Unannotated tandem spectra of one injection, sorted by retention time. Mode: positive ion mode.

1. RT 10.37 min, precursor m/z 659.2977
dominant (above 70% of base peak) at m/z 659.300.
trace (below 10%) at m/z 313.113, 489.371, 329.163, 354.252, 565.836, 379.255, 395.933, 503.276, 389.034, 453.138, 184.063, 188.093, 213.996, 182.151, 588.220, 242.070, 390.250.

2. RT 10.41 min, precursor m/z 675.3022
dominant (above 70% of base peak) at m/z 675.302.
minor (10-30%) at m/z 184.068, 138.050, 619.238.
trace (below 10%) at m/z 185.004, 268.073, 371.175, 127.991, 407.198, 234.023, 495.164, 644.282, 141.966, 177.990, 199.895, 413.675, 655.338, 205.031.

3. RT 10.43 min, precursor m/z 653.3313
dominant (above 70% of base peak) at m/z 653.332.
minor (10-30%) at m/z 367.200, 597.272, 161.034, 337.187, 227.080, 255.074, 281.129.
trace (below 10%) at m/z 598.268, 184.072, 259.009, 264.266, 327.247, 215.139, 335.055, 243.096, 256.083, 311.138.

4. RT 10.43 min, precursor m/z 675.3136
dominant (above 70% of base peak) at m/z 675.311.
minor (10-30%) at m/z 184.066.
trace (below 10%) at m/z 337.176, 643.276, 407.192, 367.203, 656.344, 255.092, 310.205, 461.552, 217.157, 517.092, 379.340, 428.299, 619.257, 383.996, 402.115, 310.156.

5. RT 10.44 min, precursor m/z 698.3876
dominant (above 70% of base peak) at m/z 653.327.
major (30-70%) at m/z 654.335.
minor (10-30%) at m/z 353.185, 654.408, 146.908, 574.858, 419.736, 291.235, 440.341, 599.432, 171.136, 273.178, 311.927, 655.346, 135.084, 159.107, 351.249, 255.066.

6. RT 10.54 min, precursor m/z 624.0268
dominant (above 70% of base peak) at m/z 622.020.
minor (10-30%) at m/z 539.997.
trace (below 10%) at m/z 477.981, 558.008, 624.024, 393.965, 475.985, 455.981, 415.966.

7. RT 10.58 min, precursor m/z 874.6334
dominant (above 70% of base peak) at m/z 689.623.
major (30-70%) at m/z 690.631, 184.068.
minor (10-30%) at m/z 339.281, 691.651, 265.247, 384.730, 791.757, 688.620, 333.135, 328.222, 137.086, 266.246, 421.824, 580.175, 187.001, 813.489, 549.838.

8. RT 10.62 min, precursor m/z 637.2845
dominant (above 70% of base peak) at m/z 637.285.
minor (10-30%) at m/z 581.232, 449.135, 239.040, 231.071.
trace (below 10%) at m/z 184.073, 269.129, 241.185, 423.871, 174.992, 370.855, 213.077, 147.112, 288.893, 99.957, 293.203, 309.898, 195.086.

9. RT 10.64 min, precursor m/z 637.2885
dominant (above 70% of base peak) at m/z 637.287.
minor (10-30%) at m/z 449.140, 147.109.
trace (below 10%) at m/z 581.230, 351.166, 450.144, 215.134, 287.131, 268.247, 401.151, 95.083, 184.071, 376.149, 487.842, 393.081, 163.010, 249.175, 115.867.

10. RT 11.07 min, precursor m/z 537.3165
dominant (above 70% of base peak) at m/z 537.317.
minor (10-30%) at m/z 266.941.
trace (below 10%) at m/z 284.945, 176.116, 346.212, 269.957, 414.103, 182.894, 282.287, 306.951, 325.009, 465.744, 162.904, 163.879, 294.971, 301.138, 317.885, 241.925.

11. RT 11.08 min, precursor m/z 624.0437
dominant (above 70% of base peak) at m/z 622.039.
minor (10-30%) at m/z 540.016.
trace (below 10%) at m/z 477.996, 475.999, 393.977, 624.045, 455.994, 558.024.

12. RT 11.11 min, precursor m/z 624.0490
dominant (above 70% of base peak) at m/z 622.047.
minor (10-30%) at m/z 540.020.
trace (below 10%) at m/z 558.032, 478.003, 393.979, 415.982.

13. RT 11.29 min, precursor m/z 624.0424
dominant (above 70% of base peak) at m/z 622.036.
minor (10-30%) at m/z 540.012.
trace (below 10%) at m/z 477.994, 558.020, 624.044, 475.998, 393.973.

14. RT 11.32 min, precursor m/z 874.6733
dominant (above 70% of base peak) at m/z 689.660.
major (30-70%) at m/z 690.658.
minor (10-30%) at m/z 184.076, 352.287, 339.299, 691.660, 688.634, 307.259, 503.501.
trace (below 10%) at m/z 185.079, 197.242, 340.303, 155.011, 285.132, 438.412, 557.811, 591.566, 167.092.

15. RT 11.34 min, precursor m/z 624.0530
dominant (above 70% of base peak) at m/z 622.049.
minor (10-30%) at m/z 540.022.
trace (below 10%) at m/z 558.034, 478.005, 476.007, 393.981, 456.000, 413.990.

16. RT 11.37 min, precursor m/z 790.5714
dominant (above 70% of base peak) at m/z 605.563.
major (30-70%) at m/z 606.563, 184.075.
minor (10-30%) at m/z 340.307, 352.287, 607.561, 265.252, 339.293.
trace (below 10%) at m/z 109.105, 135.119, 474.781, 271.191, 253.162, 333.153, 216.072, 557.594, 200.161, 249.265.

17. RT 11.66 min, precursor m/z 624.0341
dominant (above 70% of base peak) at m/z 622.030.
minor (10-30%) at m/z 540.006.
trace (below 10%) at m/z 558.019, 477.989, 393.970, 475.992, 624.033, 541.008, 455.987.

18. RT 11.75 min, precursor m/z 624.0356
dominant (above 70% of base peak) at m/z 622.032.
minor (10-30%) at m/z 540.008.
trace (below 10%) at m/z 477.991, 558.019, 455.988.

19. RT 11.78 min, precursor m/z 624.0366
dominant (above 70% of base peak) at m/z 622.033.
minor (10-30%) at m/z 540.007.
trace (below 10%) at m/z 558.019, 477.992, 475.996, 541.013, 455.991, 331.954, 393.974, 413.977.

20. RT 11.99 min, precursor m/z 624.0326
dominant (above 70% of base peak) at m/z 622.028.
minor (10-30%) at m/z 540.003.
trace (below 10%) at m/z 558.015, 477.988, 475.992, 393.970, 624.032, 413.975.

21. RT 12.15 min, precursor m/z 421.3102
dominant (above 70% of base peak) at m/z 421.306.
major (30-70%) at m/z 365.248, 149.020.
minor (10-30%) at m/z 151.033, 198.995, 366.246, 189.005, 309.181, 199.026, 158.991, 174.984, 334.206, 140.985, 169.017, 163.983, 155.007, 362.198, 215.142.

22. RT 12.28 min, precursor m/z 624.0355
dominant (above 70% of base peak) at m/z 622.031.
minor (10-30%) at m/z 540.008.
trace (below 10%) at m/z 477.989, 393.971, 455.989, 558.018, 475.990, 624.037, 541.010.

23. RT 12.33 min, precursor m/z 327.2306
dominant (above 70% of base peak) at m/z 327.229.
minor (10-30%) at m/z 243.886, 124.080, 284.294, 228.894, 251.908, 261.896, 114.095, 126.973, 132.045, 230.893, 165.111.
trace (below 10%) at m/z 175.092, 213.093, 114.029, 325.213, 199.016, 210.928.

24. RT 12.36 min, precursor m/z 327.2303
dominant (above 70% of base peak) at m/z 327.230.
minor (10-30%) at m/z 325.224, 230.870, 261.898.
trace (below 10%) at m/z 256.268, 213.892, 269.191, 150.023, 61.892, 148.086, 204.871, 228.895, 246.901, 217.885, 234.894, 244.886, 206.143, 235.156.

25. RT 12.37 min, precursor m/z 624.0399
dominant (above 70% of base peak) at m/z 622.034.
minor (10-30%) at m/z 540.009.
trace (below 10%) at m/z 477.992, 475.997, 558.022, 393.973, 455.992, 624.036, 413.981, 541.011.

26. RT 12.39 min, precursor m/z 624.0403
dominant (above 70% of base peak) at m/z 622.034.
minor (10-30%) at m/z 540.010.
trace (below 10%) at m/z 558.022, 477.994, 475.995, 413.980, 393.974, 624.042.

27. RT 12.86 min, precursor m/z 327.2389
dominant (above 70% of base peak) at m/z 327.237.
minor (10-30%) at m/z 228.897, 230.183, 149.105, 186.225, 217.890, 223.126, 201.124, 114.096, 278.102, 194.870, 207.125, 212.889, 165.115, 128.967, 232.863.
trace (below 10%) at m/z 215.041, 230.149.

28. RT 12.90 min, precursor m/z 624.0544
dominant (above 70% of base peak) at m/z 622.050.
minor (10-30%) at m/z 540.024.
trace (below 10%) at m/z 393.984, 624.055, 478.003, 413.989, 558.035, 456.000, 415.982.

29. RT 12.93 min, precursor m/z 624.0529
dominant (above 70% of base peak) at m/z 622.051.
minor (10-30%) at m/z 540.025.
trace (below 10%) at m/z 478.005, 393.984, 476.010, 558.034, 413.992, 456.003, 624.056, 415.985.

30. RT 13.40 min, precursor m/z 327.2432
dominant (above 70% of base peak) at m/z 327.244.
minor (10-30%) at m/z 158.970, 325.224, 309.169, 158.196, 267.219, 285.239, 166.034, 186.224, 310.320, 232.884, 256.281.
trace (below 10%) at m/z 202.876, 215.901, 236.905, 230.876, 124.092, 187.161.

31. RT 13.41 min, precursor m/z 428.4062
dominant (above 70% of base peak) at m/z 428.408.
minor (10-30%) at m/z 206.162, 294.935, 426.447, 344.246, 416.205, 411.317, 255.073.
trace (below 10%) at m/z 190.910, 161.099, 205.050, 292.231, 293.231, 399.323, 327.237, 412.366, 161.067, 121.070.

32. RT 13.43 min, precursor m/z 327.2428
dominant (above 70% of base peak) at m/z 327.242.
minor (10-30%) at m/z 158.972, 230.873.
trace (below 10%) at m/z 261.900, 131.092, 187.229, 222.871, 298.984, 212.886, 281.174, 149.133, 259.143, 217.894, 253.928, 240.878, 286.035, 311.134, 114.078.

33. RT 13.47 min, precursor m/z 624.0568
dominant (above 70% of base peak) at m/z 622.055.
minor (10-30%) at m/z 540.027.
trace (below 10%) at m/z 478.006, 558.037, 393.986, 456.003, 476.008, 415.992, 331.962.

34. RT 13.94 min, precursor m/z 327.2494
dominant (above 70% of base peak) at m/z 327.246.
trace (below 10%) at m/z 325.258, 257.210, 158.970, 312.173, 90.122, 186.228, 234.916, 247.884, 140.096, 256.286, 126.975, 325.225, 98.980, 210.896, 231.907, 133.983, 192.888.

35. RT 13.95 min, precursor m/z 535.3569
dominant (above 70% of base peak) at m/z 535.357.
minor (10-30%) at m/z 533.361, 533.410, 361.742, 401.382, 426.841, 303.216, 158.967, 165.068, 190.920, 215.080, 406.288, 325.227, 175.047.
trace (below 10%) at m/z 310.977, 327.236, 341.047, 343.147.

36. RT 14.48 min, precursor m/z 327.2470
dominant (above 70% of base peak) at m/z 327.248.
minor (10-30%) at m/z 228.906, 215.897, 325.233, 186.231, 262.902, 233.909.
trace (below 10%) at m/z 192.881, 131.092, 184.216, 220.872, 157.995, 227.171, 90.985, 202.864, 247.889, 235.905, 182.109.

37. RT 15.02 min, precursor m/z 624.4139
dominant (above 70% of base peak) at m/z 622.056.
minor (10-30%) at m/z 540.031, 558.775, 174.987, 468.672, 478.013, 478.805, 214.133, 397.079, 273.952, 126.002, 332.724, 391.987, 437.226.
trace (below 10%) at m/z 540.663, 558.087, 476.017, 228.919.

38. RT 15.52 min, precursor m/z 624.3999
dominant (above 70% of base peak) at m/z 622.048.
minor (10-30%) at m/z 540.027, 624.395, 477.994, 248.935.
trace (below 10%) at m/z 351.982, 295.932, 476.017, 182.967, 188.019, 204.979, 329.964, 621.467, 591.837, 621.987, 333.952, 393.976, 168.010.

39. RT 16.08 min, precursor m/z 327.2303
dominant (above 70% of base peak) at m/z 327.232.
minor (10-30%) at m/z 158.963, 243.884, 325.214, 218.884, 216.912.
trace (below 10%) at m/z 115.965, 236.882, 215.071, 213.020, 220.870, 279.188, 195.057, 251.912, 90.974, 164.153, 189.052, 197.114.

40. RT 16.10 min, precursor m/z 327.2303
dominant (above 70% of base peak) at m/z 327.231.
minor (10-30%) at m/z 158.964, 325.220, 243.887, 210.922, 210.888, 168.088, 185.217, 261.103, 125.061, 284.279, 114.000.
trace (below 10%) at m/z 107.093, 309.220, 149.023, 173.089, 186.218, 232.869.

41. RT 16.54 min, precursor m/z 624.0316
dominant (above 70% of base peak) at m/z 622.029.
minor (10-30%) at m/z 540.006.
trace (below 10%) at m/z 477.988, 558.013, 475.993, 393.969, 455.987.

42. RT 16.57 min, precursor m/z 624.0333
dominant (above 70% of base peak) at m/z 622.028.
minor (10-30%) at m/z 540.006.
trace (below 10%) at m/z 477.988, 558.017, 393.969, 475.992.

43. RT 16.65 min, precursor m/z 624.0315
dominant (above 70% of base peak) at m/z 622.029.
minor (10-30%) at m/z 540.004.
trace (below 10%) at m/z 477.988, 475.992, 558.015, 393.968, 624.034.

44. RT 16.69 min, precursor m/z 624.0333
dominant (above 70% of base peak) at m/z 622.029.
minor (10-30%) at m/z 540.005.
trace (below 10%) at m/z 477.989, 558.014, 475.993, 455.984, 393.969.

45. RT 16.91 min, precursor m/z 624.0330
dominant (above 70% of base peak) at m/z 622.029.
minor (10-30%) at m/z 540.004.
trace (below 10%) at m/z 477.988, 558.014, 393.968, 455.985, 475.993, 413.975.

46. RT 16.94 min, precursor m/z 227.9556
dominant (above 70% of base peak) at m/z 145.929, 163.939, 97.968.
major (30-70%) at m/z 128.938, 117.933, 118.941, 141.958, 100.931.
minor (10-30%) at m/z 135.946, 105.932, 113.965, 144.922, 159.971, 163.961, 180.888, 101.961, 142.959, 164.938.

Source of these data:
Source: Homo sapiens
Instrument: maXis
Preparation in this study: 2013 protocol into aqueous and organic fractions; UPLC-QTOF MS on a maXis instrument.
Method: organic extract, maXis
Material: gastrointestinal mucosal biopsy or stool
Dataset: Human dataset
